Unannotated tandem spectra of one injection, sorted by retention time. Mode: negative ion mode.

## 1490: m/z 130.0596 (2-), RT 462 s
(84.081) 100.00

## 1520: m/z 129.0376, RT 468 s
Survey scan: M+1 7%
(129.038) 100.00
(83.032) 1.34

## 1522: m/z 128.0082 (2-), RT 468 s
(82.029) 100.00
(84.044) 35.04

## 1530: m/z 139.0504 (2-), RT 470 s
(95.061) 100.00
(139.051) 81.88
(121.040) 42.94
(80.037) 39.38
(93.045) 2.34

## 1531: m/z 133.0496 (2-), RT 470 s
(133.050) 100.00
(87.044) 69.53
(57.034) 22.05
(69.033) 5.41
(85.028) 4.99
(115.039) 2.15
(84.187) 2.14
(96.957) 1.95
(77.947) 1.88
(77.026) 1.87
(101.865) 1.81
(80.487) 1.75
(88.148) 1.71
(84.192) 1.68
(80.524) 1.63
(107.154) 1.61
(77.061) 1.60
(84.221) 1.54

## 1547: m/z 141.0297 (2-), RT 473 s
(141.030) 100.00
(54.034) 2.64
(98.024) 2.25
(97.065) 1.89
(95.060) 0.75
(77.940) 0.63
(107.874) 0.57
(133.568) 0.56
(96.223) 0.56
(83.527) 0.53

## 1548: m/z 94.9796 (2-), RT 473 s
(76.969) 100.00
(94.980) 42.14
(80.037) 3.09

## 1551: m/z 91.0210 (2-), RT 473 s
(74.990) 100.00
(93.000) 68.02
(91.021) 14.82
(59.966) 10.89
(75.961) 4.73

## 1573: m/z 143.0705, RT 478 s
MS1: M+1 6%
(143.071) 100.00
(97.065) 3.35
(125.060) 3.11
(95.049) 1.26
(141.054) 0.97

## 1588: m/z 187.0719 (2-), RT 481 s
(187.073) 100.00
(145.061) 73.54
(125.071) 72.56
(127.051) 68.41
(58.029) 42.41
(169.061) 36.69
(125.024) 31.88
(128.034) 11.11
(143.082) 10.39
(101.071) 6.76
(84.044) 4.97
(99.044) 4.32
(109.039) 1.79
(133.635) 1.68
(184.154) 1.55

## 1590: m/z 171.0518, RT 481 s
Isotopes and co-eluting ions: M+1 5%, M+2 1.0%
(111.019) 100.00
(128.046) 76.42
(59.024) 12.44
(99.019) 10.33
(171.052) 2.08

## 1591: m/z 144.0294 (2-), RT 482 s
(82.029) 100.00
(126.019) 61.90
(126.063) 14.60
(98.068) 11.29
(96.053) 3.37
(87.159) 3.14
(121.791) 3.09
(72.045) 3.04
(91.272) 2.93
(105.949) 2.68
(73.077) 2.58
(70.700) 2.54
(91.340) 2.53
(54.129) 2.45
(70.160) 2.44
(91.439) 2.40
(76.142) 2.30
(130.556) 2.28

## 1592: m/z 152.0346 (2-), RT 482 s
(108.045) 100.00
(152.035) 35.03
(96.959) 31.49
(59.013) 7.14
(107.037) 6.32
(79.956) 5.49
(110.071) 4.26
(80.049) 2.56

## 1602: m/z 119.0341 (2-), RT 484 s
(119.034) 100.00
(101.023) 12.16
(73.028) 8.32
(55.018) 6.57
(71.013) 4.95
(99.007) 2.22
(83.371) 2.15
(79.731) 1.96
(91.504) 1.87
(79.736) 1.61
(83.376) 1.60
(54.131) 1.53
(79.705) 1.48
(83.399) 1.48
(121.796) 1.47
(77.947) 1.43
(83.312) 1.36
(83.281) 1.26

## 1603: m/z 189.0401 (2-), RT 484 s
(129.019) 100.00
(189.040) 51.37
(146.082) 43.99
(174.017) 27.64
(99.008) 17.70
(172.061) 10.00
(100.076) 3.48
(68.997) 2.85
(86.000) 2.67
(71.013) 2.46
(113.995) 2.36
(98.000) 2.13

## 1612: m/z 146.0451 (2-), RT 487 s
(74.024) 100.00
(146.045) 45.68
(116.034) 40.67
(84.045) 39.33
(98.024) 25.20
(70.029) 16.88
(104.034) 10.39
(72.045) 6.92
(107.880) 4.40
(57.033) 4.22
(83.412) 3.01
(96.051) 2.95
(58.936) 2.94
(121.784) 2.78
(96.227) 2.76
(111.853) 2.74
(86.366) 2.54
(87.264) 2.52

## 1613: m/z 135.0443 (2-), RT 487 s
(135.044) 100.00
(107.049) 58.79
(91.054) 15.64
(93.033) 5.56
(107.884) 2.42
(86.367) 2.01
(76.162) 1.92
(133.416) 1.88
(76.225) 1.83
(106.042) 1.76
(58.938) 1.74
(54.130) 1.70
(96.227) 1.66
(121.787) 1.62
(79.635) 1.58
(83.413) 1.57
(131.599) 1.54
(93.240) 1.50

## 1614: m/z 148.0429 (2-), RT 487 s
(148.043) 100.00
(100.039) 35.06
(133.326) 14.77
(79.571) 11.03
(107.877) 10.37
(91.459) 10.30
(76.130) 9.70
(96.221) 9.61
(79.551) 9.38
(76.145) 9.28
(83.224) 8.95
(95.823) 8.71
(79.609) 8.36
(83.269) 8.25
(83.334) 7.84
(87.181) 7.54

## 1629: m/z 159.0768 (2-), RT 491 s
(159.077) 100.00
(88.039) 39.36
(115.087) 27.49
(116.071) 13.57
(115.076) 6.79
(87.055) 5.46
(98.060) 3.78
(72.044) 0.93
(76.216) 0.80

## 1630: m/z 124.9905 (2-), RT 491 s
(124.991) 100.00
(79.956) 52.29
(94.980) 28.81
(106.980) 8.40
(122.975) 1.46

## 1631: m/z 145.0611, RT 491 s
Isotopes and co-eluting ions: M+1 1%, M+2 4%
(102.055) 100.00
(73.028) 12.79
(76.946) 5.81
(76.959) 5.61
(76.895) 4.94
(84.099) 4.20
(84.103) 4.18
(107.880) 4.01
(96.860) 3.94
(76.964) 3.90
(88.060) 3.88
(133.169) 3.77
(58.937) 3.75
(133.159) 3.64
(83.032) 3.10
(137.011) 2.70

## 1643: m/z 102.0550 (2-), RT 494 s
(102.055) 100.00
(73.029) 44.51
(70.698) 3.40
(77.944) 3.15
(76.983) 3.05
(58.939) 3.01
(80.440) 2.94
(76.958) 2.90
(88.065) 2.77
(73.716) 2.63
(92.119) 2.51
(73.741) 2.49
(70.676) 2.44
(84.135) 2.42
(85.029) 2.41
(107.882) 2.40
(54.127) 2.39
(80.543) 2.32

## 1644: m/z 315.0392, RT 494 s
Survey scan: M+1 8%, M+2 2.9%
(124.991) 100.00
(79.956) 20.39
(94.980) 9.56
(106.980) 2.64

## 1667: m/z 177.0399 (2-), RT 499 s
(87.008) 100.00
(177.041) 15.61
(85.029) 7.83
(71.013) 5.58
(115.039) 5.42
(73.028) 5.19
(59.013) 4.08

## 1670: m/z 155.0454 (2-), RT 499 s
(155.046) 100.00
(109.040) 71.53
(137.035) 26.32
(93.045) 18.63
(72.992) 10.03
(81.045) 8.91
(66.034) 1.56
(95.024) 1.45

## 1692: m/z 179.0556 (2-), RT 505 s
(179.056) 100.00
(89.023) 21.31
(75.008) 17.00
(161.045) 15.33
(73.028) 9.42
(59.013) 6.74
(71.013) 5.60
(143.035) 2.98
(133.050) 2.95
(87.008) 2.86
(99.044) 2.53
(101.023) 1.50
(81.033) 0.89
(99.008) 0.68
(72.992) 0.67
(183.987) 0.62
(133.509) 0.61
(125.024) 0.61

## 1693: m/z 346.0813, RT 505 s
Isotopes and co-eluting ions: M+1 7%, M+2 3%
(124.991) 100.00
(79.956) 17.71
(94.980) 8.35

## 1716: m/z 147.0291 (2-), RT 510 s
(129.019) 100.00
(85.029) 60.35
(72.992) 23.71
(83.032) 14.47
(129.037) 14.28
(101.042) 12.21
(70.698) 6.46
(73.028) 6.41
(155.473) 5.81
(88.148) 5.52
(84.184) 4.96
(80.482) 4.44
(92.392) 4.36
(82.028) 4.35
(73.778) 4.28
(133.299) 4.18
(80.425) 4.13
(80.578) 4.09

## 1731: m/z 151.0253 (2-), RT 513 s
(151.026) 100.00
(108.019) 24.82
(107.049) 1.70
(126.030) 1.70
(91.028) 1.32
(89.023) 0.75
(65.997) 0.60
(123.044) 0.59

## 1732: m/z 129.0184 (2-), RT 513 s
(85.028) 100.00
(57.033) 21.67
(129.018) 18.57
(77.084) 4.96
(80.375) 4.71
(58.936) 4.69
(133.337) 4.59
(84.118) 4.17
(84.224) 4.13
(88.223) 3.99
(107.216) 3.88
(84.173) 3.80
(86.363) 3.79
(92.380) 3.74
(88.179) 3.66
(84.254) 3.60
(88.136) 3.56
(77.089) 3.53

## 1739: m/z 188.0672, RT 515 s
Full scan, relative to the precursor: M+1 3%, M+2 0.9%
(145.061) 100.00
(103.050) 20.68
(58.029) 15.34

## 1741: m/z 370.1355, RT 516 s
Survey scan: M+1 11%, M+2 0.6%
(149.045) 100.00
(89.023) 6.91
(71.013) 2.73

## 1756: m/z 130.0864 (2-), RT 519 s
(130.087) 100.00

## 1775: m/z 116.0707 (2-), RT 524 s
(116.071) 100.00
(98.024) 3.96
(83.326) 2.55
(83.338) 2.34
(87.249) 2.32
(91.450) 2.23
(77.826) 2.22
(70.693) 2.19
(83.331) 2.19
(83.397) 2.17
(95.970) 2.16
(72.044) 2.02
(100.826) 1.78
(58.933) 1.73
(87.120) 1.72
(76.247) 1.68
(64.412) 1.67
(69.102) 1.64

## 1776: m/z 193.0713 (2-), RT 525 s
(193.072) 100.00
(175.061) 50.88
(131.034) 18.80
(85.029) 18.73
(59.013) 15.03
(87.008) 9.08
(57.033) 3.46
(71.012) 3.19
(83.012) 3.14
(95.049) 2.39
(73.028) 2.04
(155.287) 1.28
(70.692) 1.08
(133.133) 1.06
(129.018) 1.05
(72.992) 1.03

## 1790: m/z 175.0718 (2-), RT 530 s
(132.066) 100.00
(86.060) 11.31
(175.073) 2.38

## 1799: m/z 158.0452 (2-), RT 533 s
(158.045) 100.00
(57.033) 40.33
(114.055) 2.89
(96.044) 0.98

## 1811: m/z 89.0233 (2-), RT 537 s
(89.023) 100.00
(71.013) 3.35
(59.013) 2.70
(87.008) 1.36
(73.706) 1.10
(76.944) 1.08
(96.231) 1.01
(101.086) 0.99
(84.099) 0.92
(58.939) 0.86
(70.665) 0.85
(92.301) 0.83
(54.128) 0.82
(70.686) 0.74
(70.761) 0.73
(106.951) 0.71
(70.669) 0.67
(57.262) 0.67

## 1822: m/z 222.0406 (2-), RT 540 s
(162.019) 100.00
(160.040) 62.16
(150.055) 52.29
(222.041) 20.80
(159.032) 19.65
(178.050) 12.08
(59.013) 11.94
(176.035) 10.19
(114.055) 8.32
(134.024) 7.01
(132.045) 5.81
(156.065) 5.26
(108.044) 5.21
(134.060) 4.86
(126.055) 4.33
(71.013) 4.02
(107.036) 3.77
(100.039) 3.72

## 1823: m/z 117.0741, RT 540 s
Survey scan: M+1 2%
(117.074) 100.00
(71.049) 2.26
(76.941) 1.69
(107.875) 1.60
(73.028) 1.59
(76.946) 1.41
(87.940) 1.33
(96.919) 1.32

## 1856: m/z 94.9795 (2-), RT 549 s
(76.969) 100.00
(94.980) 41.41

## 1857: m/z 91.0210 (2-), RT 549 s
(74.990) 100.00
(93.000) 67.72
(91.021) 17.08
(59.966) 12.95
(75.961) 5.04
(59.013) 2.59

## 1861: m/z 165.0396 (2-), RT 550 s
(165.040) 100.00
(75.008) 88.23
(129.018) 21.02
(94.029) 19.70
(59.013) 4.44
(55.018) 4.24
(147.029) 3.88
(71.013) 3.77
(117.055) 3.39
(72.992) 3.38
(117.018) 2.14
(147.066) 2.10
(89.023) 1.98
(149.009) 1.87

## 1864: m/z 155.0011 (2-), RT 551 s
(155.001) 100.00
(79.956) 32.52
(94.980) 28.69
(136.991) 3.16
(80.964) 1.59

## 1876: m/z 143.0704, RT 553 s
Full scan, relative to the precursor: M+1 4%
(143.071) 100.00
(97.065) 3.25
(125.060) 2.94
(141.055) 1.08
(99.044) 0.97
(95.049) 0.91

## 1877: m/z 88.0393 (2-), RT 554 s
(88.039) 100.00
(59.013) 21.40
(70.699) 5.61
(73.664) 5.10
(107.881) 5.00
(77.946) 4.28
(76.902) 4.25
(80.358) 4.10
(73.631) 4.03
(86.366) 3.96
(96.736) 3.74
(62.543) 3.64
(54.129) 3.62
(77.761) 3.54
(51.006) 3.42
(65.045) 3.34
(64.418) 3.20
(73.625) 3.18

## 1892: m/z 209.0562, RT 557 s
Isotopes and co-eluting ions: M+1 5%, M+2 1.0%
(94.029) 100.00
(165.066) 7.48
(114.019) 2.91

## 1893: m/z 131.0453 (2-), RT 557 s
(88.039) 100.00
(85.064) 22.45
(59.012) 7.53
(69.938) 5.09
(96.229) 4.83
(133.380) 4.82
(79.574) 4.64
(71.211) 4.47
(77.768) 4.43
(83.230) 4.42
(107.883) 4.26
(87.145) 4.17
(111.581) 4.15
(83.237) 3.97
(76.075) 3.92
(91.349) 3.83
(87.239) 3.75
(133.325) 3.74

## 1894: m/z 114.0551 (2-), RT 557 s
(114.055) 100.00
(54.129) 1.35
(133.062) 1.33
(76.751) 1.17
(66.034) 1.11
(87.823) 1.09
(80.190) 1.08
(92.057) 1.08
(76.739) 1.03
(96.472) 1.00
(76.795) 0.98
(86.368) 0.95
(70.700) 0.88
(101.476) 0.88
(121.794) 0.85
(72.174) 0.78
(98.220) 0.77
(91.818) 0.76

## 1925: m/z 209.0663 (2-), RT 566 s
(209.067) 100.00
(94.029) 95.07
(87.008) 43.58
(129.019) 37.30
(59.013) 11.20
(159.029) 10.64
(85.028) 10.42
(99.008) 9.06
(71.013) 7.29
(115.039) 6.41
(57.033) 5.91
(83.012) 5.65
(165.066) 5.42
(89.023) 5.34

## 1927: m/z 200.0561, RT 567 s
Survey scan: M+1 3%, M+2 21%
(128.035) 100.00
(182.046) 21.84
(94.029) 9.84
(164.035) 6.39
(84.045) 5.94
(200.057) 5.62
(82.029) 4.89
(120.045) 4.08
(86.023) 2.88
(66.034) 2.62

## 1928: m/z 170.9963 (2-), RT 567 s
(170.996) 100.00
(96.959) 46.75
(127.050) 14.89
(153.030) 9.36
(109.040) 4.23
(72.992) 4.06
(143.046) 3.59
(59.013) 3.02
(99.055) 2.67
(97.039) 2.31
(82.028) 1.84
(79.956) 1.33

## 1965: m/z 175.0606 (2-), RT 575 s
(175.061) 100.00
(115.039) 61.47
(85.065) 27.05
(113.060) 22.62
(157.050) 8.95
(131.071) 6.93
(59.013) 1.35

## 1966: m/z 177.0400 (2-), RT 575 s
(85.028) 100.00
(159.030) 43.26
(72.992) 42.41
(129.018) 42.29
(87.008) 22.80
(177.040) 17.40
(97.028) 13.68
(57.033) 7.14
(87.044) 6.81
(115.039) 6.54
(147.029) 6.08
(73.028) 6.02
(117.018) 4.38
(71.013) 3.19

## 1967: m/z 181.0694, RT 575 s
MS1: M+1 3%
(181.070) 100.00
(164.043) 39.31
(120.053) 15.43
(72.008) 7.23
(94.037) 7.21
(93.034) 3.95
(119.049) 2.89
(59.013) 2.22
(73.011) 2.20
(137.059) 2.15
(163.059) 1.63
(163.039) 1.63
(71.012) 1.47
(107.882) 0.82
(107.044) 0.79

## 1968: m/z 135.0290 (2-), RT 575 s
(75.008) 100.00
(135.029) 82.86
(72.992) 11.10
(117.018) 9.88
(59.013) 7.85
(71.013) 4.40
(89.023) 3.27
(87.008) 2.17

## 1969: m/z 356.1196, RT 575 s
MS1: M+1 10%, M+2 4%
(135.029) 100.00
(75.008) 13.11

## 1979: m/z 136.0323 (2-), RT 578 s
(136.033) 100.00
(76.011) 68.31
(75.008) 64.84
(118.021) 9.39
(59.013) 3.96
(72.992) 3.69
(107.888) 3.33
(60.016) 2.96
(77.058) 2.89
(133.360) 2.80
(77.250) 2.75
(121.800) 2.67
(84.731) 2.56
(80.521) 2.42
(96.950) 2.42
(72.587) 2.42
(76.921) 2.31
(70.701) 2.29

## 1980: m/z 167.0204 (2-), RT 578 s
(167.021) 100.00
(124.014) 23.82
(96.019) 4.78
(69.008) 2.86
(142.025) 1.62
(97.003) 1.39
(79.956) 0.53

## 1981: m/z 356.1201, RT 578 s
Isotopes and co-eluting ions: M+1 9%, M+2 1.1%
(135.029) 100.00
(75.008) 12.54

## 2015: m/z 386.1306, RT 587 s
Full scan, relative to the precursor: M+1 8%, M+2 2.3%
(165.040) 100.00
(75.008) 12.01
(59.013) 2.37

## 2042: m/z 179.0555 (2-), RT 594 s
(179.056) 100.00
(161.045) 45.51
(75.008) 17.00
(59.013) 16.22
(85.029) 11.77
(89.023) 10.73
(131.034) 8.98
(71.013) 7.98
(97.028) 4.82
(73.028) 3.75
(143.035) 3.51
(72.992) 1.81
(113.024) 1.62
(69.033) 1.54
(87.008) 1.43
(155.655) 1.30
(77.187) 1.18
(133.454) 1.16

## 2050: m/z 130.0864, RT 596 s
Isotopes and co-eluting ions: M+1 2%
(130.087) 100.00
(76.900) 1.52
(84.016) 1.16
(77.944) 1.05
(83.998) 1.04
(76.935) 1.03
(87.922) 0.96
(84.036) 0.94
(76.875) 0.84
(76.912) 0.79
(65.071) 0.76
(88.011) 0.76
(88.003) 0.74

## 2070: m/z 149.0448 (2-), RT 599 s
(59.013) 100.00
(149.046) 69.29
(101.024) 35.62
(89.023) 20.46
(83.012) 11.91
(71.012) 10.91
(131.034) 10.28
(133.151) 9.89
(107.876) 8.74
(58.935) 8.03
(155.306) 8.01
(80.259) 7.25
(77.944) 7.05
(121.782) 6.98
(57.033) 6.78
(76.806) 6.73
(77.818) 6.43
(76.985) 6.01

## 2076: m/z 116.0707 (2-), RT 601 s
(116.071) 100.00
(86.362) 1.28
(84.422) 1.25
(77.206) 1.16
(92.473) 1.09
(133.398) 1.07
(84.342) 1.00
(77.173) 0.94
(84.389) 0.93
(58.935) 0.85

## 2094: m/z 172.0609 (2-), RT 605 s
(172.061) 100.00
(128.071) 56.74
(126.055) 4.12
(155.462) 2.17
(133.282) 2.01
(183.669) 1.64
(77.053) 1.49
(80.514) 1.44
(84.198) 1.43
(77.039) 1.42
(107.879) 1.39
(73.876) 1.33
(67.964) 1.32
(185.804) 1.30
(84.203) 1.29
(80.499) 1.28
(73.925) 1.23
(130.957) 1.19

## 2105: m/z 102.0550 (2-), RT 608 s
(102.055) 100.00
(70.696) 1.68
(107.878) 1.47
(96.219) 1.45
(79.805) 1.39
(87.328) 1.33
(58.934) 1.30
(74.328) 1.26
(50.101) 1.26
(70.266) 1.16
(69.775) 1.11

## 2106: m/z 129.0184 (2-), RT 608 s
(85.028) 100.00
(129.019) 15.55
(96.226) 3.05
(107.877) 2.69
(133.410) 2.66
(70.697) 2.61
(83.551) 2.36
(91.593) 2.33
(58.935) 2.22
(101.802) 2.17
(82.575) 2.17
(83.545) 2.15
(58.882) 2.12
(67.354) 2.01

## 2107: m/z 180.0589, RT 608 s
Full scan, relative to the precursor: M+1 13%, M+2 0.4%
(180.059) 100.00
(162.048) 44.07
(86.032) 11.27
(59.013) 9.66
(132.038) 8.88
(60.016) 6.73
(98.032) 4.78
(163.039) 4.68
(71.013) 4.59
(85.028) 4.56
(89.023) 4.48
(90.027) 4.35
(72.016) 3.27
(131.034) 2.65
(84.016) 2.52
(119.049) 2.01

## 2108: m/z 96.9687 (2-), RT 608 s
(78.965) 100.00
(60.992) 65.67
(76.969) 29.32
(78.958) 24.05
(100.960) 9.36
(77.941) 9.00
(96.969) 8.81
(83.862) 7.58
(92.131) 7.50
(67.614) 7.29
(80.152) 7.01
(80.187) 6.92
(107.877) 6.74
(54.127) 6.05
(83.952) 5.99
(63.639) 5.75
(111.133) 5.57
(65.193) 5.56

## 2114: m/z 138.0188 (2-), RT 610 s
(94.029) 100.00
(138.019) 27.25
(66.034) 8.59

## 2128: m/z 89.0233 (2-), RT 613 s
(89.023) 100.00
(71.012) 3.45
(87.007) 1.42
(77.159) 1.09
(107.878) 1.06
(80.570) 0.88
(70.864) 0.84
(54.126) 0.81
(77.107) 0.81
(96.227) 0.79
(86.361) 0.77
(59.013) 0.76
(73.961) 0.71
(102.368) 0.68
(77.039) 0.67
(92.669) 0.67
(80.626) 0.67
(84.333) 0.67

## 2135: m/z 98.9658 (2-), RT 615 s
(60.992) 100.00
(77.052) 40.70
(78.964) 38.11
(77.041) 34.06
(107.885) 33.94
(70.805) 32.86
(77.096) 30.37
(67.963) 29.71
(80.534) 28.03
(77.792) 27.61
(111.200) 26.22
(84.284) 25.76
(70.762) 24.73
(63.589) 23.62
(52.579) 23.58

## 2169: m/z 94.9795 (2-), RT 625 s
(76.969) 100.00
(94.980) 40.62

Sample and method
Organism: Homo sapiens
Acquired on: Thermo Q Exactive HF hybrid Orbitrap
Time: infancy
Clinical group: peanut allergic
Material: feces
This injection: chromatography: HILIC; SeQuant ZIC-pHILIC (150 x 2.1 mm,5um); allergic infant: Allergic infant
Dataset: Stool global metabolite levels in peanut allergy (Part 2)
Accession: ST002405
